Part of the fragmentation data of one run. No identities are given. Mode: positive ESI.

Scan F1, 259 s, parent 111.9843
89.002; 100 / 98.007; 63 / 88.004; 12 / 97.010; 6 / 70.942; 4 / 71.930; 4 / 77.013; 3 / 79.997; 3 / 88.952; 3 / 107.012; 2 / 82.011; 2 / 100.011; 2 / 86.019; 1 / 70.040; 1

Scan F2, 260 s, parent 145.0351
122.019; 100 / 121.966; 100 / 97.008; 16 / 103.955; 6 / 145.035; 4 / 81.014; 4 / 78.997; 3 / 104.008; 3 / 90.020; 3 / 80.940; 1 / 140.030; 1 / 84.960; 1 / 72.009; 1

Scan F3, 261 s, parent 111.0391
88.004; 100 / 97.009; 50 / 89.002; 6 / 87.004; 5 / 79.018; 3 / 98.007; 3 / 106.014; 3 / 78.999; 2 / 77.013; 2 / 100.011; 1 / 98.961; 1 / 102.956; 1

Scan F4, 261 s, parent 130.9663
88.004; 100 / 97.009; 53 / 125.961; 29 / 115.964; 23 / 87.004; 20 / 107.950; 20 / 71.930; 19 / 89.940; 8 / 113.964; 8 / 130.966; 8 / 72.937; 7 / 116.972; 6 / 90.948; 5 / 111.020; 4 / 96.009; 3 / 78.999; 3 / 77.999; 2 / 106.015; 2 / 79.018; 2 / 108.958; 1

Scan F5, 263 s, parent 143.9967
84.960; 100 / 79.018; 70 / 121.966; 61 / 102.970; 36 / 88.023; 33 / 116.972; 24 / 120.981; 23 / 120.965; 17 / 70.013; 15 / 122.019; 14 / 80.016; 8 / 97.007; 7 / 134.012; 7 / 120.024; 7 / 91.027; 7 / 89.021; 6 / 117.979; 5 / 121.027; 5 / 138.991; 4 / 100.033; 3 / 114.956; 3 / 93.956; 3 / 132.966; 3 / 116.002; 3 / 98.961; 3 / 143.996; 2 / 103.955; 2 / 75.945; 2 / 97.029; 2 / 125.986; 2 / 106.119; 2 / 71.951; 2

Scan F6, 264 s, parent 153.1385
153.138; 100 / 89.002; 23 / 98.007; 14 / 148.977; 8 / 71.930; 6 / 100.014; 5 / 117.959; 4 / 88.004; 4 / 70.942; 4 / 130.966; 3 / 112.017; 3 / 111.969; 3 / 129.979; 3 / 135.970; 2 / 71.940; 2 / 101.011; 2 / 88.952; 2 / 97.010; 2 / 79.997; 2 / 112.966; 2 / 72.937; 2 / 111.080; 2 / 90.948; 2 / 140.975; 1 / 118.967; 1 / 102.022; 1 / 115.964; 1 / 106.962; 1 / 130.016; 1 / 130.976; 1 / 109.019; 1 / 133.975; 1 / 107.013; 1 / 107.000; 1 / 111.020; 1 / 110.017; 1

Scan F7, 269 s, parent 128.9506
85.007; 100 / 86.006; 47 / 122.019; 46 / 123.966; 28 / 105.955; 23 / 86.026; 15 / 88.952; 13 / 94.012; 13 / 111.968; 12 / 79.018; 11 / 118.968; 11 / 87.945; 10 / 95.031; 10 / 70.942; 9 / 97.007; 6 / 97.016; 6

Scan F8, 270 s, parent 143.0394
79.018; 100 / 88.023; 43 / 70.013; 20 / 120.023; 17 / 97.008; 6 / 78.998; 1 / 91.028; 1 / 118.968; 1 / 84.960; 1 / 97.028; 1

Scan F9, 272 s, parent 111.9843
89.002; 100 / 98.007; 51 / 88.004; 10 / 71.930; 3 / 88.952; 3 / 77.013; 3 / 70.942; 3 / 97.009; 3 / 107.012; 3 / 82.011; 2 / 100.011; 2 / 79.997; 2 / 88.023; 2 / 78.110; 1 / 101.011; 1 / 91.016; 1 / 100.957; 1

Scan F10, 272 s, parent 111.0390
88.004; 100 / 97.009; 48 / 89.002; 5 / 87.004; 3 / 79.018; 3 / 78.999; 2 / 106.015; 2 / 98.007; 2 / 100.011; 2 / 77.013; 1 / 102.956; 1

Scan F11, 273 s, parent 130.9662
88.004; 100 / 97.009; 49 / 125.961; 23 / 115.964; 22 / 87.004; 19 / 71.930; 17 / 107.950; 16 / 113.964; 8 / 130.966; 7 / 89.940; 6 / 116.972; 6 / 72.937; 5 / 90.947; 4 / 111.020; 3 / 78.999; 3 / 106.015; 2 / 77.999; 2 / 96.009; 2 / 79.018; 2 / 108.958; 1

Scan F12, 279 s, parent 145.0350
122.019; 100 / 121.966; 100 / 97.008; 16 / 103.955; 6 / 81.014; 4 / 145.035; 3 / 78.997; 2 / 104.008; 2 / 90.020; 2 / 140.030; 1 / 84.960; 1 / 80.940; 1

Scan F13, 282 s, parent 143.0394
79.018; 100 / 88.023; 39 / 70.013; 18 / 120.024; 15 / 97.008; 6 / 91.028; 1 / 97.028; 1 / 118.968; 1 / 78.997; 1 / 102.034; 1

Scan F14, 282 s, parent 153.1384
153.139; 100 / 89.002; 16 / 98.007; 9 / 148.977; 8 / 71.930; 6 / 70.942; 4 / 100.014; 4 / 88.004; 4 / 129.979; 4 / 130.966; 4 / 111.968; 4 / 101.011; 3 / 117.959; 3 / 71.940; 3 / 97.009; 2 / 111.080; 2 / 135.970; 2 / 112.018; 2 / 88.952; 2 / 140.975; 1 / 90.948; 1 / 112.967; 1 / 72.937; 1 / 130.976; 1 / 130.016; 1 / 115.964; 1 / 95.050; 1 / 133.974; 1 / 89.951; 1 / 90.000; 1 / 93.070; 1 / 110.016; 1 / 79.997; 1 / 95.056; 1 / 93.896; 1

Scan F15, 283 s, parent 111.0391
88.004; 100 / 97.009; 51 / 89.002; 5 / 87.004; 3 / 79.018; 3 / 106.015; 2 / 98.007; 2 / 78.999; 2 / 100.011; 2 / 77.013; 1 / 93.070; 1 / 102.956; 1 / 70.942; 1

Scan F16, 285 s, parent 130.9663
88.004; 100 / 97.009; 53 / 125.961; 24 / 115.964; 24 / 87.004; 21 / 71.930; 15 / 107.950; 15 / 113.964; 8 / 130.966; 7 / 116.972; 6 / 89.940; 5 / 72.937; 5 / 90.948; 4 / 78.999; 3 / 77.999; 3 / 111.020; 2 / 106.015; 2 / 79.018; 1 / 96.009; 1 / 108.958; 1

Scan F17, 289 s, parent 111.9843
89.002; 100 / 98.007; 53 / 88.004; 9 / 97.010; 4 / 107.013; 4 / 100.011; 3 / 71.929; 3 / 70.942; 3 / 77.013; 2 / 88.952; 2 / 88.023; 2 / 70.040; 1 / 79.997; 1 / 106.962; 1 / 104.952; 1 / 104.007; 1 / 76.995; 1

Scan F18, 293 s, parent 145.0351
121.966; 100 / 122.019; 89 / 97.008; 13 / 103.956; 6 / 81.014; 4 / 145.035; 3 / 78.997; 2 / 104.008; 2 / 84.960; 1 / 90.020; 1 / 99.003; 1 / 80.940; 1

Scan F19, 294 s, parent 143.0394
79.018; 100 / 88.023; 40 / 70.013; 18 / 120.024; 18 / 97.008; 7 / 78.998; 1 / 118.968; 1 / 102.013; 1 / 84.960; 1 / 97.028; 1 / 102.034; 1

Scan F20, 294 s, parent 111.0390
88.004; 100 / 97.010; 52 / 89.002; 7 / 87.004; 4 / 79.018; 3 / 78.999; 3 / 106.015; 2 / 98.007; 2 / 100.011; 2 / 102.956; 1 / 77.013; 1 / 98.961; 1

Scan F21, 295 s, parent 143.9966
79.018; 100 / 84.960; 100 / 121.966; 68 / 88.023; 48 / 102.970; 32 / 116.972; 21 / 120.965; 18 / 120.981; 18 / 70.013; 16 / 122.019; 15 / 91.028; 10 / 80.016; 8 / 97.007; 6 / 120.023; 5 / 117.980; 4 / 103.955; 4 / 138.991; 4 / 134.012; 4 / 121.027; 3 / 100.033; 3 / 143.997; 3 / 93.956; 3 / 89.021; 3 / 71.011; 3 / 75.946; 2 / 126.906; 2 / 76.024; 2

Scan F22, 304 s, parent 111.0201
88.004; 100 / 97.009; 48 / 87.004; 4 / 89.002; 3 / 106.015; 3 / 79.018; 2 / 100.011; 2 / 78.999; 2 / 77.013; 2 / 98.961; 1

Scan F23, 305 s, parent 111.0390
88.004; 100 / 97.010; 48 / 89.002; 6 / 79.018; 3 / 98.007; 3 / 87.004; 3 / 106.015; 3 / 78.999; 2 / 100.011; 1 / 102.956; 1

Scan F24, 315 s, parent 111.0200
88.004; 100 / 97.009; 58 / 87.004; 3 / 78.999; 3 / 106.015; 3 / 79.018; 2 / 93.069; 1 / 100.011; 1 / 89.002; 1 / 70.013; 1 / 77.013; 1 / 102.956; 1

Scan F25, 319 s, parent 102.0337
79.018; 100 / 88.023; 35 / 70.013; 26 / 97.008; 5 / 74.976; 4

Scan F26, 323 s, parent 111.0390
88.004; 100 / 97.010; 50 / 89.002; 6 / 87.004; 3 / 78.999; 3 / 98.007; 2 / 106.015; 2 / 79.018; 2 / 98.961; 1 / 102.956; 1

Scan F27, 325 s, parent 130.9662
88.004; 100 / 97.009; 50 / 115.964; 24 / 125.961; 21 / 87.004; 17 / 71.930; 12 / 107.950; 12 / 113.964; 7 / 116.972; 6 / 130.966; 6 / 89.940; 5 / 72.937; 4 / 111.020; 3 / 90.948; 3 / 106.015; 3 / 78.999; 3 / 77.999; 2 / 96.009; 1 / 108.958; 1

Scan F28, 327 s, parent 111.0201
88.004; 100 / 97.009; 49 / 87.004; 4 / 79.018; 3 / 78.999; 3 / 106.015; 2 / 89.002; 2

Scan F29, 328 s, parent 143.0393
79.018; 100 / 88.023; 38 / 70.013; 20 / 120.024; 11 / 97.008; 4 / 118.967; 1

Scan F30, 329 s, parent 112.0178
89.002; 100 / 98.007; 49 / 88.004; 9 / 71.929; 7 / 97.009; 4 / 77.013; 4 / 70.942; 3 / 107.013; 3 / 100.011; 3 / 82.011; 2 / 71.941; 1 / 104.951; 1 / 79.996; 1 / 88.952; 1 / 86.018; 1

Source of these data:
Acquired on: Q Exactive
Run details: material: leucinostatin A and B authentic standard; run type: standard
Dataset: Fungal symbiont annotation validation
Accession: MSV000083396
